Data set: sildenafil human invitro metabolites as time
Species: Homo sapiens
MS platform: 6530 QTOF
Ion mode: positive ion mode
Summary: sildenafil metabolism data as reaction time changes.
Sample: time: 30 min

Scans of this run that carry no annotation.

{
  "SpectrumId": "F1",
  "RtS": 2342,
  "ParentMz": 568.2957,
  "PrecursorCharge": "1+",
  "peakList": {"100.0422": 9, "140.0354": 19, "143.0729": 10, "221.0864": 100, "246.1130": 9, "257.8235": 23, "328.7602": 11, "363.8114": 17, "411.3197": 21, "445.7518": 39}
}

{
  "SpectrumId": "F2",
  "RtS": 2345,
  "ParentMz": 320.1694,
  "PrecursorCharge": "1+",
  "peakList": {"114.9830": 42, "116.9664": 28, "128.8757": 30, "140.9114": 52, "152.8883": 55, "154.0792": 49, "156.0101": 75, "184.8842": 33, "202.9103": 100, "210.8893": 38}
}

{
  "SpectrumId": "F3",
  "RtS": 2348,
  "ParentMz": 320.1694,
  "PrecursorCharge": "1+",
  "peakList": {"121.9879": 29, "123.0529": 42, "128.9434": 45, "134.9433": 22, "137.8616": 23, "150.9664": 31, "176.8661": 27, "202.9154": 100, "256.8127": 32, "279.7914": 24}
}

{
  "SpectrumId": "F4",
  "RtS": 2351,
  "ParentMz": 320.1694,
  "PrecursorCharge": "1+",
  "peakList": {"100.9335": 24, "140.9099": 15, "140.9536": 18, "145.0390": 15, "150.9053": 19, "166.9593": 15, "197.8490": 14, "202.9085": 100, "217.0032": 35, "232.8734": 15}
}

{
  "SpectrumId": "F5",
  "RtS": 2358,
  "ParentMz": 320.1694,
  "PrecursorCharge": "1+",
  "peakList": {"111.8932": 22, "122.9456": 20, "131.0871": 18, "142.9123": 14, "162.8984": 16, "163.9145": 21, "168.9977": 21, "197.8569": 22, "202.9059": 100, "220.9136": 19}
}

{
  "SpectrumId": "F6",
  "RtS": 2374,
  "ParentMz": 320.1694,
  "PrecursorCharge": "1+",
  "peakList": {"101.0496": 20, "106.9860": 9, "111.8973": 5, "152.9121": 5, "170.8489": 14, "184.9021": 8, "202.8259": 12, "202.9078": 100, "266.8969": 15, "273.8219": 5}
}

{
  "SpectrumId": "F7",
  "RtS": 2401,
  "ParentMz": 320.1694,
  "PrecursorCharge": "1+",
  "peakList": {"100.0420": 30, "114.9493": 62, "125.9737": 21, "134.9648": 25, "176.8855": 33, "180.8669": 20, "186.9198": 37, "192.8862": 36, "202.9054": 100, "203.8454": 21}
}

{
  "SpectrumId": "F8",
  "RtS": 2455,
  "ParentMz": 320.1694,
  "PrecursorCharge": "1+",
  "peakList": {"100.0416": 47, "131.9586": 21, "178.8935": 31, "181.9420": 29, "188.9050": 42, "202.9107": 80, "215.8631": 35, "220.9046": 20, "281.8678": 100, "304.9780": 28}
}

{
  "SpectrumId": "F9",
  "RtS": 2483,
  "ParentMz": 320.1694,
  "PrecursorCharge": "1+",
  "peakList": {"163.1578": 16, "171.8922": 17, "172.8575": 20, "184.8899": 37, "198.8931": 20, "202.9047": 100, "215.8564": 12, "220.9133": 24, "233.8566": 33, "236.8038": 34}
}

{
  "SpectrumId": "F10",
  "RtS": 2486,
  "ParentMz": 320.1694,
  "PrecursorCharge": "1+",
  "peakList": {"100.9260": 49, "101.0131": 26, "140.9570": 76, "145.0884": 28, "152.8976": 14, "196.9684": 42, "203.9011": 38, "214.8534": 25, "231.8632": 17, "256.8291": 100}
}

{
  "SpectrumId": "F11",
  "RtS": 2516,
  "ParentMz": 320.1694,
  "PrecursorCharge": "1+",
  "peakList": {"103.9579": 44, "140.9081": 63, "140.9530": 30, "144.9194": 21, "145.0275": 53, "146.9393": 19, "160.8588": 36, "176.0635": 32, "189.9042": 36, "215.8715": 100}
}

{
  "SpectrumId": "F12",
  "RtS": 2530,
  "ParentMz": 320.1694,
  "peakList": {"103.9516": 22, "140.9017": 12, "144.9156": 21, "152.9051": 25, "167.0847": 36, "176.9586": 17, "197.8411": 15, "198.9151": 37, "202.9047": 100, "220.7968": 24}
}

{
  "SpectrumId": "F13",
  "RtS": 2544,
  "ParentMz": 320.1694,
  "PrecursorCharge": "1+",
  "peakList": {"100.9328": 62, "108.9574": 100, "116.9150": 29, "134.9561": 21, "136.0747": 28, "136.9223": 17, "154.9451": 29, "154.9704": 20, "172.9379": 34, "202.9030": 34}
}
